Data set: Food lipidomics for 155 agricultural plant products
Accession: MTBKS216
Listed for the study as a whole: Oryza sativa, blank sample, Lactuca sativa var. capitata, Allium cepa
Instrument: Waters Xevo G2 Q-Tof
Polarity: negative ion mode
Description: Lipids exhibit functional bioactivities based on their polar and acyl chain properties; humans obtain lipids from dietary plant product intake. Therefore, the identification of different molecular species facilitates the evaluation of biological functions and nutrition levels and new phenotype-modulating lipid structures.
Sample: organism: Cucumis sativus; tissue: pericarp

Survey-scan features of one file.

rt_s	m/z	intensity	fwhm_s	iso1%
681	322.719	4.0e2	2	-
681	123.057	2.3e2	2	-
681	180.863	2.7e2	2	-
681	144.883	4.6e2	8	-
681	142.886	2.6e2	2	-
682	695.468	6.6e2	6	-
682	136.053	3.7e2	3	-
682	182.839	2.0e2	1	-
682	670.465	5.2e2	6	-
683	733.442	3.6e2	2	-
683	322.712	3.4e2	2	-
683	160.895	2.0e2	2	-
683	219.848	3.0e2	3	-
683	142.882	3.2e2	5	-
683	754.439	2.6e2	3	-
684	197.811	4.7e2	2	-
684	756.444	2.9e2	3	-
685	159.982	2.6e2	2	-
685	758.453	2.2e2	2	-
685	691.441	6.1e2	7	-
685	320.717	3.6e2	3	-
685	120.058	2.2e2	3	-
685	732.457	2.1e2	3	-
685	696.466	5.7e2	2	49
685	107.025	2.0e2	3	-
686	322.719	3.4e2	2	-
686	757.461	3.2e2	2	-
686	199.809	2.3e2	4	-
686	221.839	2.0e2	2	-
686	692.431	1.9e2	2	-
687	691.440	7.3e2	2	-
687	142.881	2.3e2	2	-
687	755.433	2.0e2	2	-
687	197.809	4.3e2	8	-
687	696.460	3.1e2	2	-
687	219.846	2.4e2	3	-
687	320.723	4.2e2	1	-
687	195.814	3.8e2	2	-
687	106.040	2.7e2	2	-
687	137.039	2.5e2	2	-
687	485.292	2.4e2	2	-
688	780.447	2.4e2	1	-
688	123.057	3.0e2	2	-
688	695.463	5.9e2	6	-
688	288.757	2.4e2	1	-
688	697.479	2.0e2	3	-
689	322.722	4.1e2	2	-
689	791.431	2.5e2	2	-
689	320.720	5.0e2	2	-
689	778.442	2.2e2	2	-
690	124.049	4.5e2	1	-
690	146.968	3.2e2	7	-
690	938.536	2.6e2	2	-
690	127.049	2.0e2	2	-
690	691.441	5.2e2	2	-
691	672.481	4.0e2	2	-
691	137.011	2.3e2	2	-
691	219.851	3.3e2	2	-
691	199.808	2.3e2	3	-
691	732.457	2.0e2	2	-
691	146.964	4.5e2	5	-
691	756.444	4.4e2	10	-
692	299.203	6.7e2	1	-
692	107.025	2.4e2	4	-
692	159.974	2.3e2	4	-
692	121.043	2.3e2	3	-
692	692.445	3.6e2	2	-
692	672.468	4.8e2	4	-
692	134.033	2.6e2	2	-
693	134.037	2.8e2	3	-
693	300.211	2.8e2	3	-
693	219.845	2.6e2	3	-
693	697.484	2.1e2	6	-
693	187.941	2.1e2	3	-
693	691.441	7.5e2	7	-
693	231.936	2.1e2	2	-
693	734.463	2.5e2	3	-
694	106.042	3.2e2	1	-
694	695.463	5.4e2	2	-
694	670.450	5.0e2	6	-
694	692.434	4.3e2	1	-
694	197.810	3.7e2	2	-
694	732.449	2.5e2	4	-
694	299.206	5.1e2	4	-
694	754.432	3.8e2	2	-
694	221.841	2.0e2	4	-
695	199.808	2.3e2	2	-
695	146.967	6.1e2	1	-
695	322.713	3.4e2	5	-
696	692.443	4.6e2	2	-
696	142.880	3.0e2	5	-
696	123.054	2.9e2	2	-
696	204.945	2.7e2	2	-
697	187.946	3.0e2	2	-
697	139.001	2.0e2	2	-
697	695.466	5.4e2	2	-
697	182.836	3.9e2	2	-
697	219.842	3.3e2	1	-
697	146.965	2.9e2	2	-
698	299.202	6.6e2	3	-
698	195.813	5.8e2	4	-
698	138.022	2.2e2	2	-
698	697.485	2.1e2	3	71
698	187.062	2.1e2	1	-
698	758.451	2.1e2	3	-
698	157.930	2.0e2	1	-
698	197.807	6.7e2	3	-
699	322.720	3.2e2	3	-
699	123.055	2.6e2	2	-
699	257.820	2.0e2	3	-
699	142.883	5.4e2	1	-
699	101.932	3.0e2	2	-
699	951.514	2.7e2	2	-
699	195.808	3.2e2	2	-
699	231.932	2.0e2	2	-
700	754.440	2.7e2	2	-
700	320.719	4.3e2	9	-
700	696.469	2.8e2	4	-
700	134.038	2.2e2	3	-
700	136.051	2.0e2	2	-
701	106.043	2.7e2	2	-
701	199.801	3.5e2	2	-
701	739.452	2.1e2	1	-
702	734.462	3.5e2	4	-
702	734.472	4.1e2	3	-
702	201.960	2.0e2	2	-
703	694.456	5.6e2	8	-
703	144.880	5.4e2	3	-
703	754.442	3.8e2	4	-
703	195.812	3.0e2	1	-
703	162.895	2.0e2	5	-
703	757.455	3.8e2	2	-
704	672.486	5.5e2	1	-
704	692.444	3.8e2	2	-
704	195.817	2.3e2	1	-
704	134.040	2.7e2	2	-
705	324.713	2.3e2	4	-
705	123.054	2.3e2	2	-
705	124.052	3.0e2	2	-
705	161.915	2.7e2	2	-
705	319.228	2.2e2	1	-
706	673.485	2.9e2	2	-
706	299.201	6.2e2	4	-
707	672.478	3.8e2	2	-
707	195.809	3.5e2	4	-
707	670.467	5.0e2	5	-
707	144.884	3.7e2	3	-
707	697.486	3.3e2	3	-
707	148.055	2.4e2	3	-
707	136.051	2.4e2	2	-
708	344.191	2.9e2	1	-
708	754.434	3.6e2	11	-
708	182.860	2.4e2	2	-
708	691.438	6.1e2	7	-
708	756.448	3.4e2	6	-
709	692.428	3.8e2	3	-
709	137.010	2.1e2	1	-
709	755.420	2.0e2	3	-
709	672.479	4.8e2	1	-
709	696.483	2.7e2	2	-
709	142.884	3.5e2	3	-
710	134.037	3.0e2	4	-
710	697.485	2.3e2	2	-
710	757.463	2.0e2	2	-
710	691.440	7.1e2	5	-
711	199.806	2.0e2	5	-
711	670.454	5.1e2	2	-
711	322.716	3.6e2	3	-
711	734.466	2.7e2	5	-
711	299.199	6.4e2	3	-
711	732.444	2.3e2	2	-
712	106.039	2.2e2	2	-
712	320.720	3.8e2	4	-
712	144.883	3.7e2	4	-
712	123.056	3.3e2	3	-
713	324.724	4.7e2	2	-
713	136.889	2.8e2	2	-
713	757.438	5.9e2	2	-
713	692.443	3.1e2	3	-
713	159.974	2.5e2	2	-
714	318.716	3.7e2	2	-
714	136.048	3.2e2	4	-
714	197.807	4.0e2	3	-
714	197.811	4.0e2	3	-
714	195.813	4.0e2	3	-
714	219.848	3.3e2	5	-
714	106.041	2.7e2	2	-
715	322.718	3.6e2	2	-
715	121.044	2.7e2	2	-
715	243.955	1.9e2	3	-
715	670.460	5.2e2	3	-
715	245.942	2.4e2	1	-
715	130.039	2.3e2	2	-
716	134.036	3.1e2	2	-
716	112.999	1.9e2	3	-
716	299.203	5.2e2	9	-
716	122.038	1.9e2	1	-
716	146.966	5.9e2	7	-
716	756.460	3.8e2	3	-
716	324.715	3.0e2	2	-
